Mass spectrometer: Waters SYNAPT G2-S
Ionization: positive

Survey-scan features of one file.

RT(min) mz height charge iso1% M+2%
3.86 189.090 2.1e3 - - -
3.86 407.130 2.1e3 - - -
3.92 185.114 8.0e3 - - -
3.92 278.173 3.9e3 - - -
3.92 284.183 3.2e3 - - -
4.00 421.143 5.9e3 - - -
4.00 159.116 2.5e3 - - -
4.14 265.103 3.3e3 - - -
4.14 139.006 2.1e3 - - -
4.14 281.096 1.9e3 - - -
4.19 451.189 2.6e3 - - -
4.27 130.064 3.5e4 - - -
4.27 409.143 3.5e3 1 26 -
4.33 315.127 1.1e4 - - -
4.33 185.022 4.8e3 - - -
4.33 265.120 4.6e3 - - -
4.33 370.079 4.3e3 - - -
4.33 267.118 3.4e3 - - -
4.33 303.167 2.2e3 - - -
4.33 455.178 1.9e3 - - -
4.39 369.149 1.5e6 1 15 2
4.39 293.144 6.4e5 1 12 2
4.39 271.163 2.3e5 - - -
4.39 311.146 1.8e5 1 15 -
4.39 715.306 1.3e5 - - -
4.39 135.116 4.5e4 - - -
4.39 130.049 4.5e4 - - -
4.39 385.121 4.5e4 1 18 9
4.39 265.141 4.4e4 - - -
4.39 107.085 2.9e4 - - -
4.39 254.137 2.9e4 - - -
4.39 153.126 2.7e4 - - -
4.39 129.065 2.4e4 - - -
4.39 247.131 2.3e4 - - -
4.39 147.075 2.2e4 - - -
4.39 193.119 2.1e4 - - -
4.39 275.125 1.8e4 - - -
4.39 125.095 1.7e4 - - -
4.39 193.061 1.4e4 - - -
4.39 329.157 1.1e4 - - -
